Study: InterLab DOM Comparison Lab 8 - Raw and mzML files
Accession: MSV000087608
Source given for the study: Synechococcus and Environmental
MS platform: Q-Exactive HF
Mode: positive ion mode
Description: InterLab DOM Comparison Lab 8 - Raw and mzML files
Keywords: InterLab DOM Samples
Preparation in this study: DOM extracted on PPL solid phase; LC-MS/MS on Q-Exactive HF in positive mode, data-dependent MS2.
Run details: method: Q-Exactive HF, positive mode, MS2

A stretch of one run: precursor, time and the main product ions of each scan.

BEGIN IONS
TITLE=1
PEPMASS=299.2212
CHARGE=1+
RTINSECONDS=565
93.0704 21
95.0860 15
107.0858 18
119.0859 16
121.1013 20
133.1013 21
189.1638 15
199.1481 15
217.1587 21
217.9453 18
235.1692 90
249.1848 23
267.1953 45
299.2194 100
END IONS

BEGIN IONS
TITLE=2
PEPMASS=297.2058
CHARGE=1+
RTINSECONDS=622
69.0706 24
81.0704 41
83.0861 29
95.0859 60
109.1015 53
121.1013 32
123.1170 25
135.1166 25
209.1900 48
251.1999 35
265.1794 32
279.1953 100
279.2318 40
297.2046 95
END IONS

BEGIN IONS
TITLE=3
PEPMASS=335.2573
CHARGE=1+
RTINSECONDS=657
69.0705 5
81.0705 11
95.0860 13
107.0859 8
109.1015 10
121.1014 5
123.1168 5
191.1427 5
220.9624 5
275.2370 14
285.2213 6
303.2316 91
317.2475 6
335.2567 100
END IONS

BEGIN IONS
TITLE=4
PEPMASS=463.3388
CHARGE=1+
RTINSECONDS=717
78.9388 2
207.8734 3
219.8070 3
220.9863 8
221.0079 8
221.0193 13
221.0302 5
249.0827 3
304.2589 3
362.0706 3
449.0118 3
460.8228 3
463.3395 100
END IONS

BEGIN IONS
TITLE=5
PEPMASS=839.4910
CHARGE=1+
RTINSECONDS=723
67.9353 6
95.0635 5
207.2606 6
270.9866 23
313.2746 7
329.0284 16
394.0681 6
400.1748 7
547.7220 11
583.2515 100
669.8582 6
717.6414 26
839.4916 95
END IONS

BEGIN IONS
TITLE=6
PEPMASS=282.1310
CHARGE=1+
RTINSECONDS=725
67.0028 1
158.8176 1
191.0445 1
220.9754 3
220.9949 5
221.0071 6
221.0174 2
282.1308 100
END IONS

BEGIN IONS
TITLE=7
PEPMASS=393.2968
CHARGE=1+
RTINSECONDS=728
67.0549 4
97.8531 3
122.1189 3
125.1640 4
130.8936 3
361.3085 5
393.2967 100
END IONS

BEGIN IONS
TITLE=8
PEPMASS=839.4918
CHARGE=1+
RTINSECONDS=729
67.8961 4
270.9855 18
288.9974 6
301.2109 7
301.7050 8
329.0269 20
547.1273 5
578.5206 5
583.2523 100
583.3036 8
717.6789 13
758.1791 4
758.2757 4
839.4919 86
END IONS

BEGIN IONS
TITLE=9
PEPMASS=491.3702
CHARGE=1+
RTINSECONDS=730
64.9265 2
110.9239 2
137.8323 2
184.9760 2
214.9376 27
214.9509 24
361.0839 2
491.3704 100
END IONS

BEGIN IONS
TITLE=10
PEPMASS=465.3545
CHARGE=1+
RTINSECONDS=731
129.1723 2
156.9612 2
292.8021 3
374.8950 3
465.3556 100
END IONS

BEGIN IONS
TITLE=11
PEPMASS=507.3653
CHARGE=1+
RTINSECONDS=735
50.0665 2
56.0373 2
59.0416 2
65.0930 2
67.9646 2
87.9763 2
145.8225 2
146.8319 2
202.0192 2
249.7450 2
389.6741 3
478.0785 2
507.3655 100
END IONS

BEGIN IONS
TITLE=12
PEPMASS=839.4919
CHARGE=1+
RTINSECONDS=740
270.9860 12
288.9962 4
301.2117 8
301.6810 4
329.0272 15
334.7970 3
374.9973 3
547.2762 4
560.1998 3
562.2302 3
583.2518 100
717.4468 6
761.4315 3
839.4905 74
END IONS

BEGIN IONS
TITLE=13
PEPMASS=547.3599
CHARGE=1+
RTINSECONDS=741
52.0462 2
56.0637 2
101.9027 2
123.9858 2
493.3394 3
547.3591 100
END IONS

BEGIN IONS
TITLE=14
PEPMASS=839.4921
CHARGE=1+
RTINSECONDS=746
102.8858 2
228.1300 2
228.9760 3
270.9860 14
288.9968 3
301.2109 10
301.6829 5
329.0276 15
547.2936 3
547.3333 3
583.2520 100
717.1947 5
717.2686 4
839.4914 73
END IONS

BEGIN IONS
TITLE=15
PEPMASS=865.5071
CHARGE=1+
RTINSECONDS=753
204.1675 6
220.9852 20
221.0033 35
221.0147 13
270.9855 16
298.7172 7
329.0280 27
346.1198 6
583.2518 61
609.2692 43
628.8994 6
701.6411 7
735.9799 7
865.5071 100
END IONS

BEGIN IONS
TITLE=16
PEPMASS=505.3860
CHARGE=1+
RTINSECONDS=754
74.0073 4
154.9498 3
220.9885 5
221.0084 13
221.0208 10
491.8813 3
505.3863 100
END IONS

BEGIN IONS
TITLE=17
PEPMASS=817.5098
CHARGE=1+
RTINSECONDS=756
65.9517 2
159.9046 2
184.0820 3
215.2033 25
215.2164 37
335.2558 3
341.0492 3
353.2654 16
375.3023 3
579.2802 9
591.4955 100
708.4930 2
746.1517 3
817.5078 6
END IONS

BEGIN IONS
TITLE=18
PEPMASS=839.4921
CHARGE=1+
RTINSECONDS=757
100.1123 2
270.9857 17
288.9969 3
301.2116 6
313.2731 3
329.0278 19
375.0177 3
454.7270 3
547.3105 3
583.2519 100
652.6785 3
717.0824 4
728.1868 2
839.4916 82
END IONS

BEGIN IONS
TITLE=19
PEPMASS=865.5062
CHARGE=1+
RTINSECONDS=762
98.0763 7
104.9876 6
192.8747 6
270.9857 19
301.6847 15
329.0265 32
346.3359 7
424.0280 7
454.6517 6
583.2521 71
605.7523 8
609.2685 27
862.5852 10
865.5087 100
END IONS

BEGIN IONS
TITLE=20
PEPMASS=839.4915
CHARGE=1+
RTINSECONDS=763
67.9052 3
198.9652 3
270.9859 17
286.9817 5
288.9957 4
301.2117 9
301.7077 4
329.0273 19
464.3479 3
547.6993 3
547.7394 3
583.2523 100
717.2687 10
839.4918 79
END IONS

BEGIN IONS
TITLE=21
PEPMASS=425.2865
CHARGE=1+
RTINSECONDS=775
63.0313 2
92.9832 2
109.1274 2
157.0193 2
220.9922 2
221.0000 4
221.0122 11
236.0773 2
425.2872 100
END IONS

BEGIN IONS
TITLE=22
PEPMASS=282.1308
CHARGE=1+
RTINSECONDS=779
61.0071 1
67.9143 1
72.0449 1
84.9687 1
123.9656 1
132.8524 1
186.0445 1
200.2012 1
207.2206 1
220.9864 1
282.1309 100
END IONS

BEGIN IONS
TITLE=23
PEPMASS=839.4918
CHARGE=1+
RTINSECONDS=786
147.1567 2
228.9778 2
270.9862 14
288.9945 2
301.2115 7
301.7068 5
329.0273 18
474.5271 2
481.3164 2
547.7462 3
583.2520 100
716.9681 7
759.3654 2
839.4911 83
END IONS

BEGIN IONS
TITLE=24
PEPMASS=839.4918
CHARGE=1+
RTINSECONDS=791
270.9855 14
288.9953 4
301.2112 9
313.2739 2
329.0278 22
339.2885 2
383.4320 2
515.3891 2
534.9000 2
547.7205 4
583.2519 100
684.6731 2
717.0023 9
839.4911 76
END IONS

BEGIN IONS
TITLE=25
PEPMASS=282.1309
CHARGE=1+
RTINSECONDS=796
65.0516 1
104.0845 1
119.0314 1
125.8536 1
157.0476 1
159.1076 1
206.7754 1
282.1309 100
END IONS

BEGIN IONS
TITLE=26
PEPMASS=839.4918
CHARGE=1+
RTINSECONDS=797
220.7632 16
270.9860 15
288.9968 5
301.2121 6
303.1506 2
313.2737 3
329.0274 19
439.7453 2
578.5233 3
583.2517 100
812.9006 2
839.4916 84
END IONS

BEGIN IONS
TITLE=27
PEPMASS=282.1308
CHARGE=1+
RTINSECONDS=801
56.9154 1
93.0911 1
282.1309 100
END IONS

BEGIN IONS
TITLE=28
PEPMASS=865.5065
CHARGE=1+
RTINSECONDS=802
83.0727 6
215.0872 40
215.1004 100
270.9853 12
329.0282 17
508.8677 6
545.3648 5
560.5767 8
578.4141 5
583.2511 42
609.2679 23
704.1816 6
741.3791 6
865.5071 72
END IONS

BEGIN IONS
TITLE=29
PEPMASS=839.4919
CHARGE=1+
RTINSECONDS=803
270.9857 18
288.9964 5
301.2112 9
313.2746 4
314.2768 4
329.0275 19
339.2895 4
439.0665 3
481.3154 4
512.1660 3
578.5223 3
583.2518 100
614.1122 3
839.4913 89
END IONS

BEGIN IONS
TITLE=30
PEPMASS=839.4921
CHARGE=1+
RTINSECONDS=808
82.9211 2
198.9651 3
270.9855 17
288.9969 7
301.2114 9
313.2738 3
329.0275 24
339.2899 4
372.0541 2
397.0393 2
578.5200 5
583.2520 100
648.1248 3
839.4912 90
END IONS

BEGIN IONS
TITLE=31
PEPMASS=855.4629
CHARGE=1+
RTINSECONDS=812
67.0279 3
215.0881 100
227.9016 4
263.3171 4
301.7048 6
545.5037 4
593.8292 4
599.2239 13
629.4748 7
810.7752 3
855.4658 35
END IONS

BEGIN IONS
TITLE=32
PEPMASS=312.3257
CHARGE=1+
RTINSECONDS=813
73.0289 1
100.1123 1
107.0495 1
122.0003 1
132.0059 1
161.0587 1
185.1340 1
213.0908 2
213.8562 1
252.0528 1
252.0681 1
270.7383 1
301.6801 2
312.3257 100
END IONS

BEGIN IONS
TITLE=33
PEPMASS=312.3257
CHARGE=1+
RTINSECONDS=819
57.9347 2
74.9118 2
100.0015 2
100.1124 2
125.1223 2
144.1799 2
145.8299 2
190.0160 2
196.7978 2
213.0908 4
223.7792 2
241.1978 2
262.7787 2
312.3258 100
END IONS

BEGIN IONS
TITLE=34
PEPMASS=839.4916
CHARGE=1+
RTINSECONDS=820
95.0861 3
219.9977 19
270.9854 14
288.9956 4
301.2113 8
313.2735 6
314.2777 5
329.0273 21
339.2898 4
340.2922 4
481.3140 3
578.5215 9
583.2518 100
839.4907 76
END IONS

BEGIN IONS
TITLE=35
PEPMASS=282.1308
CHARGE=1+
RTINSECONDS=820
53.0592 1
76.9926 1
114.9708 1
236.1429 1
282.1309 100
END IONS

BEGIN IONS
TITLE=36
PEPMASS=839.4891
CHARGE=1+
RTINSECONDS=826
215.8046 46
215.8181 27
270.9859 10
301.2112 6
313.2739 10
314.2770 9
329.0281 22
339.2902 7
375.1890 6
578.5220 7
583.2520 100
779.5637 21
781.5695 7
839.4915 88
END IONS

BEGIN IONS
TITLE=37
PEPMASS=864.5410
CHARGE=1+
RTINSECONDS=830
210.0171 3
215.2708 3
218.1597 3
262.0836 3
270.2544 3
375.0996 3
387.8435 3
404.7570 3
497.3082 17
523.3240 10
697.5096 3
779.5640 100
780.5621 4
796.5441 4
END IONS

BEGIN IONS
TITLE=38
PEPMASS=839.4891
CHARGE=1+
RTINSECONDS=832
219.9903 9
220.0036 19
270.9849 19
301.2112 6
313.2739 9
314.2776 6
329.0277 17
340.2920 4
497.3067 6
578.5208 7
583.2518 100
779.5632 15
781.5693 5
839.4911 69
END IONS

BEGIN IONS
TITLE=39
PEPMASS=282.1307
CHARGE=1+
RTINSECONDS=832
62.0286 1
123.9725 1
155.0001 1
217.1875 1
282.1310 100
END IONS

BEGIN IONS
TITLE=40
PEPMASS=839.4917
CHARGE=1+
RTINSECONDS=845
270.9855 17
286.9805 3
288.9973 5
301.2104 7
313.2733 10
314.2775 10
329.0276 19
339.2887 5
340.2932 7
578.5217 16
583.2521 100
717.3057 12
754.5520 8
839.4915 95
END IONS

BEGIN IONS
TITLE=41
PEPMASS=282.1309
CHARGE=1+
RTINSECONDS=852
84.9603 48
90.9770 7
102.9705 5
199.9413 7
216.9505 25
217.9515 83
234.9611 34
235.9622 100
237.0911 13
239.9665 15
240.9679 53
257.9767 24
258.9782 69
282.1319 19
END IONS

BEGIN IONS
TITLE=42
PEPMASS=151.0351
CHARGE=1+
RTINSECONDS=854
77.9993 10
87.0045 69
96.0098 7
100.0247 26
105.0036 12
110.0203 100
113.9639 21
118.0351 8
123.0404 10
123.0806 5
128.0193 70
131.9743 11
146.0298 15
151.0351 41
END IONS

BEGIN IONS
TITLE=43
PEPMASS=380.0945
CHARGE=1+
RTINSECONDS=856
54.9341 6
84.9602 43
94.9165 6
102.9708 11
113.0884 6
125.9867 8
221.2732 13
268.2098 7
276.9537 6
288.0576 16
298.0421 9
316.0525 100
334.0642 12
339.0687 55
END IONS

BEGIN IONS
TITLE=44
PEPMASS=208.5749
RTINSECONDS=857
57.0706 95
128.0091 3
137.0144 17
146.0197 11
147.0350 3
156.0402 13
160.0303 5
165.0457 100
174.0510 60
177.0555 2
188.0616 66
195.9741 3
197.0669 15
END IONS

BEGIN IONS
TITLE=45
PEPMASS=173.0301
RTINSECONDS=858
90.9037 2
99.0037 5
122.0194 36
131.9299 3
132.0037 17
145.0352 11
148.9770 5
149.9404 10
149.9780 3
150.0141 100
173.0301 37
END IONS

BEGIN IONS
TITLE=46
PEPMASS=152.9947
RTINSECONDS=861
70.9424 10
70.9585 9
88.9528 7
88.9689 5
89.0024 39
98.0076 20
111.9686 40
111.9846 11
112.0181 100
117.9597 7
121.0234 5
129.9790 20
140.9754 4
152.9948 15
END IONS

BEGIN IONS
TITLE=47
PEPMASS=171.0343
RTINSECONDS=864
72.0451 3
78.9977 5
88.9531 11
89.0715 7
97.0081 41
106.9636 3
120.0238 30
128.9509 3
130.0081 48
143.0396 6
146.9613 4
147.9638 3
148.0185 100
171.0345 17
END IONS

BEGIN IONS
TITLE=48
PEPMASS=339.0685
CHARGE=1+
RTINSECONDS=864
84.9603 84
102.9706 18
120.9812 5
125.9867 6
279.1228 5
288.0577 22
293.1375 5
298.0421 17
306.0686 12
311.0746 5
315.8853 10
316.0526 100
334.0633 22
339.0681 41
END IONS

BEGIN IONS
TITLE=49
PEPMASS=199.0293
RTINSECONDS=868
74.0971 3
97.0080 9
106.9922 35
116.9622 5
125.0026 100
126.9555 3
130.0079 8
134.9725 7
141.0004 5
144.9658 3
148.0184 15
158.0027 75
176.0133 54
199.0292 6
END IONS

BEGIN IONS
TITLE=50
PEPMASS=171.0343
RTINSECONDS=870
72.0450 3
78.9976 4
88.9531 9
89.0714 7
97.0080 39
106.9635 3
120.0238 29
128.9508 5
130.0080 47
143.0396 4
146.9613 5
147.9628 4
148.0184 100
171.0345 12
END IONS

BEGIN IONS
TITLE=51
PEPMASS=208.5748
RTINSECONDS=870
57.0706 65
137.0145 16
146.0197 12
156.0403 11
165.0457 100
174.0510 61
188.0616 18
195.9740 3
197.0672 4
END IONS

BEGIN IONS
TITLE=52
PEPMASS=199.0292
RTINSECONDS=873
74.0970 6
97.0080 9
106.9922 38
116.9621 5
125.0026 100
130.0080 7
134.9725 8
139.0754 9
141.0004 8
144.9659 6
148.0184 13
158.0027 71
167.0703 7
176.0133 54
END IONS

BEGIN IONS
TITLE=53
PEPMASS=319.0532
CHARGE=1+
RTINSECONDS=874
171.1167 2
199.0747 2
213.9839 9
231.9949 100
237.0004 4
250.0054 91
255.0108 52
259.1325 4
268.0151 3
273.0214 25
273.1485 2
278.0268 10
296.0712 2
301.1436 3
END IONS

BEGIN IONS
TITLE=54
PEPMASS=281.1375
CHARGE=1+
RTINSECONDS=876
119.0855 18
147.1166 20
161.0961 21
189.0910 21
203.1063 19
221.0799 17
221.1170 22
231.1369 13
235.1326 23
249.1121 21
249.1490 22
263.1277 27
263.1642 20
281.1359 100
END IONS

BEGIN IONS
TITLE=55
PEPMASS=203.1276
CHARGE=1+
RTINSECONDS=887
55.0550 14
83.0861 27
93.0702 11
97.1016 71
107.0859 32
125.0962 100
135.0805 17
139.1119 10
153.0909 17
157.1011 15
161.0961 10
175.1116 16
189.1117 15
203.1276 53
END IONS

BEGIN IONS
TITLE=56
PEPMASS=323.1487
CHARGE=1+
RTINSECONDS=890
175.1116 33
203.1067 41
217.1223 39
231.1012 27
245.1179 45
249.1116 29
259.1328 28
263.1278 40
273.1120 31
287.1640 30
291.1224 34
305.1367 57
305.1745 31
323.1449 100
END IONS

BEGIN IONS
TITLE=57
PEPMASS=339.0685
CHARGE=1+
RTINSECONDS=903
84.9602 70
102.9708 13
173.0964 10
201.0909 8
219.1015 10
261.1122 14
288.0574 36
293.1386 8
298.0415 24
306.0683 11
316.0524 100
321.1328 9
321.1697 11
334.0632 25
END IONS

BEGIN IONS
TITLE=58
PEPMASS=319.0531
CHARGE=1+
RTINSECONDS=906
157.1015 12
217.1229 11
231.1014 12
231.1374 11
231.9944 100
245.1550 11
250.0055 81
255.0104 40
259.1334 15
273.0213 16
273.1481 19
281.1263 10
287.1270 11
301.1435 25
END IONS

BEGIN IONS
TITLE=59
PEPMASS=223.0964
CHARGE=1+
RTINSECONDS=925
107.0858 16
135.0806 21
149.0232 100
149.0596 14
149.0960 16
163.0756 22
163.1118 29
177.0548 32
177.0907 15
177.1273 17
199.9966 18
205.0857 16
205.1229 24
223.0954 51
END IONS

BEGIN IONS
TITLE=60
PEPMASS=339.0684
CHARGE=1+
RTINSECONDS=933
66.9729 5
84.9602 60
102.9706 8
120.9807 5
189.0906 4
201.0912 4
247.0962 5
261.1111 6
288.0575 20
298.0415 15
306.0676 11
316.0525 100
321.1327 5
334.0627 22
END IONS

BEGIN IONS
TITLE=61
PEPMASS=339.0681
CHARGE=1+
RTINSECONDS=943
84.9602 59
102.9706 8
120.9152 4
120.9808 7
261.1120 5
288.0575 22
289.1065 4
298.0410 21
306.0676 7
307.1162 5
316.0522 100
321.1331 5
334.0624 19
339.0678 5
END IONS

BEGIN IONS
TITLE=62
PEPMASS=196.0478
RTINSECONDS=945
57.0706 100
72.9377 9
90.9481 9
113.9639 75
125.9642 10
126.9718 9
131.9742 52
136.0755 12
145.0004 11
149.9614 20
164.0705 19
172.9774 33
173.0317 9
177.9671 9
END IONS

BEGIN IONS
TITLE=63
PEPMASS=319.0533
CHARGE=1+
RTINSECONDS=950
55.0708 4
57.0705 7
68.9290 4
137.8940 5
173.0956 6
208.9951 5
213.9847 8
231.9949 100
250.0055 85
255.0110 46
273.0214 19
301.1428 10
311.7563 6
END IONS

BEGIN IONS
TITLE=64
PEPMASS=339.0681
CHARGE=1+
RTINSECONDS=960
84.9602 65
102.9705 18
120.9810 5
217.2014 29
217.2148 19
219.1018 6
247.0972 4
279.1226 4
288.0577 27
298.0421 20
306.0678 11
316.0522 100
321.1324 7
334.0627 27
END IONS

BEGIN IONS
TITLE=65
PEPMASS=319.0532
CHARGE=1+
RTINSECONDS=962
72.0288 6
157.1011 7
199.1109 7
217.0855 6
217.1221 6
231.9950 100
245.1165 7
250.0053 93
255.0111 39
259.0953 7
259.1318 6
273.0210 13
273.1475 8
301.1426 12
END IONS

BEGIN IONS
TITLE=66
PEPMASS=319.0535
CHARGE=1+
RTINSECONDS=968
57.0707 7
76.1097 5
116.0565 5
145.0116 6
183.2060 6
231.9950 100
250.0055 88
255.0111 44
255.1373 9
273.0217 15
273.1487 9
END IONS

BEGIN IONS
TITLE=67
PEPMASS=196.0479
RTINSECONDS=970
57.0706 66
72.9379 9
113.9640 100
119.9510 9
125.9643 9
131.9509 11
131.9743 68
136.0758 9
140.9515 8
149.9614 20
164.0708 12
167.9722 9
172.9776 22
177.9675 8
END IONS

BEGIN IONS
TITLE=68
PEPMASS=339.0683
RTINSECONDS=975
84.9602 60
102.9707 12
114.1361 4
120.9811 6
220.9449 18
220.9619 8
220.9738 12
220.9844 9
288.0570 26
298.0419 23
306.0685 10
316.0525 100
330.3820 4
334.0627 21
END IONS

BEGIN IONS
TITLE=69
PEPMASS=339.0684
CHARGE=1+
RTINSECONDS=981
84.9603 74
102.9705 13
120.9808 6
219.1017 5
275.1291 4
288.0576 23
289.1061 6
298.0405 17
306.0687 11
315.8859 5
316.0525 100
321.1689 4
334.0630 22
339.0679 7
END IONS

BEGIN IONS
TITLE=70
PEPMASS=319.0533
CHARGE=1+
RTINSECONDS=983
86.9776 5
115.8533 5
120.8603 5
131.0185 5
202.0566 6
213.9844 10
231.9949 100
250.0056 85
255.0110 42
273.0219 17
273.1487 6
283.1699 6
290.7143 5
301.1437 8
END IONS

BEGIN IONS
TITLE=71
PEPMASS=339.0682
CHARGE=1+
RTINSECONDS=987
84.9602 68
102.9705 15
120.9809 5
173.0961 6
229.0849 5
233.1174 4
270.0463 6
288.0575 26
298.0422 18
306.0674 8
313.9919 4
316.0522 100
334.0633 26
339.0692 6
END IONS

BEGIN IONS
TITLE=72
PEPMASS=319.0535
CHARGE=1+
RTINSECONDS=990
56.0670 6
66.9866 5
72.9529 6
173.7995 5
213.9855 6
218.9259 62
231.9950 100
245.1173 6
250.0056 74
255.0106 32
259.1335 7
273.0218 23
301.1065 6
301.1431 13
END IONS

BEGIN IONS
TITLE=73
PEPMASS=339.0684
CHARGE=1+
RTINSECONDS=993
84.9603 58
102.9705 13
120.9810 7
221.1517 7
221.1647 19
261.0745 3
265.1812 4
288.0567 24
298.0422 14
306.0677 10
316.0525 100
334.0630 31
END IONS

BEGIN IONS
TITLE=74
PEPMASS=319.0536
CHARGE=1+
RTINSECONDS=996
72.9898 5
124.0772 5
213.9565 4
213.9842 10
217.2110 74
231.9949 100
250.0057 64
255.0114 38
267.9436 5
273.0208 22
273.1486 5
275.9373 5
301.1434 8
309.8097 5
END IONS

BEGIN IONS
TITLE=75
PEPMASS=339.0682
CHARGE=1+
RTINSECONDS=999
84.9603 61
102.9707 18
104.0827 3
147.0668 3
221.1589 28
221.2806 4
261.1133 5
270.0468 5
288.0576 27
298.0417 19
306.0684 10
316.0526 100
334.0625 16
339.0685 8
END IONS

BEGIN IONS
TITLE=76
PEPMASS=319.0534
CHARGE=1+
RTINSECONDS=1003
134.1629 7
143.8188 6
160.8051 6
188.9943 6
213.1279 8
213.9849 10
231.9951 100
250.0054 84
255.0105 43
268.1034 8
273.0219 24
301.7042 8
END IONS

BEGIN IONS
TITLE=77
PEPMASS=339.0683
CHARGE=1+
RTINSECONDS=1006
84.9602 58
102.9706 11
120.9812 5
134.9913 3
205.0859 4
205.2045 3
259.0775 3
288.0575 24
298.0414 20
306.0682 8
316.0525 100
321.1332 5
334.0630 25
339.0678 4
END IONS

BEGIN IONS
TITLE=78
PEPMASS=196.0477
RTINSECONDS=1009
57.0706 52
72.9378 9
113.9639 100
119.9512 8
125.9643 9
126.9723 9
131.9512 7
131.9743 64
136.0759 8
149.9615 20
164.0707 11
167.9717 7
172.9526 7
172.9772 20
END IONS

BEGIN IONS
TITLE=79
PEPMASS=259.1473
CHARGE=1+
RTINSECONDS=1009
81.0703 41
83.0860 59
142.0324 57
149.1325 86
159.1168 40
160.9667 32
163.1480 61
167.1430 34
181.1589 49
207.8758 67
225.8860 73
231.1378 36
235.8702 92
245.1743 100
END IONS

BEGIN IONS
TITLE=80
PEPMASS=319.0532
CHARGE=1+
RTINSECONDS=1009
50.0197 6
55.0308 5
56.9591 5
62.9447 6
76.9614 6
92.0746 6
206.8001 6
213.9846 9
231.9951 100
250.0056 87
255.0108 44
273.0219 23
280.0192 6
301.1426 7
END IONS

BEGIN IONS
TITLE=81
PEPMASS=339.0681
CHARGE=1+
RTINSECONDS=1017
84.9602 70
99.1163 4
102.9706 9
120.9809 8
123.9865 4
215.1056 4
220.0395 36
288.0572 23
298.0418 16
306.0677 12
316.0525 100
329.0228 4
334.0622 25
339.0675 7
END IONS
